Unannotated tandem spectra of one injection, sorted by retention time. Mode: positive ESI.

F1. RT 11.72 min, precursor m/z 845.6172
845.6167 (100), 297.0836 (12), 279.0731 (11), 842.6527 (10), 843.6582 (7), 785.5916 (7), 733.4860 (5), 786.5969 (4), 673.4689 (4), 207.0809 (2)

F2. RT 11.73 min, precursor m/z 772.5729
772.5717 (100), 769.6198 (14), 226.9337 (7), 731.4953 (6), 163.9840 (5), 770.6163 (5), 173.1309 (3), 633.5233 (3), 184.0504 (3), 363.2054 (3)

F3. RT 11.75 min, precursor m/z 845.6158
845.6158 (100), 279.0752 (16), 297.0840 (12), 785.5957 (9), 786.6042 (7), 843.6716 (5), 842.6462 (4), 733.4884 (4), 673.4748 (3), 280.0771 (3)

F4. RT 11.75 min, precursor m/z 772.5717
772.5725 (100), 770.6212 (10), 769.6307 (8), 731.5038 (6), 363.2050 (3), 184.0514 (3), 769.4354 (3), 732.5026 (2), 770.5742 (2), 387.2452 (2)

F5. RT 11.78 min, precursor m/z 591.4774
591.4775 (100), 307.1879 (21), 588.5506 (20), 335.2432 (13), 95.0163 (11), 589.4106 (8), 356.3766 (8), 308.1909 (6), 149.0717 (6), 161.0743 (5)

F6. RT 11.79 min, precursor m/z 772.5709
772.5706 (100), 769.6089 (13), 770.6091 (8), 709.5592 (7), 731.5043 (6), 184.0515 (4), 363.2047 (4), 732.5168 (3), 711.5121 (3), 173.1277 (3)

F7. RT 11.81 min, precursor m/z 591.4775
591.4761 (100), 307.1926 (24), 588.5513 (21), 335.2467 (15), 589.5612 (7), 95.0154 (6), 589.4205 (5), 336.2484 (5), 363.2791 (4), 308.1913 (4)

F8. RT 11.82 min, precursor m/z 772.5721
772.5713 (100), 769.6131 (10), 184.0516 (5), 770.6133 (4), 731.5032 (4), 365.2587 (3), 375.2833 (3), 226.9357 (2), 770.0891 (2), 120.9358 (2)

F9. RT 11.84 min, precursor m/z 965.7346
965.7338 (100), 309.2643 (2), 961.7559 (1), 310.2690 (1), 963.7216 (1)

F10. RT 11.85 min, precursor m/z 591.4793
335.2437 (100), 588.5476 (97), 310.2976 (37), 589.5564 (35), 589.4031 (32), 336.2497 (32), 572.5588 (16), 90.9479 (13), 356.3831 (12), 254.9695 (11)

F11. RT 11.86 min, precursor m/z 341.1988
341.1988 (100), 339.1858 (10), 174.1157 (8), 204.0385 (6)

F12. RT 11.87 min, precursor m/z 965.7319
965.7336 (100), 621.2231 (1)

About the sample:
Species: Sarcophyton glaucum
Instrument: maXis
Preparation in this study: Dried coral extracted with dichloromethane-methanol (1:1); reverse-phase C18 LC, ESI positive mode on a Bruker maXis QTOF.
Extract: dichloromethane-methanol (1:1)
Method: C18 reverse phase, ESI positive, maXis
Material: soft coral, dried
Setting: marine, 5-30 m depth
Dataset: Indonesian Marine Soft Coral in Sabang Island 2020
MassIVE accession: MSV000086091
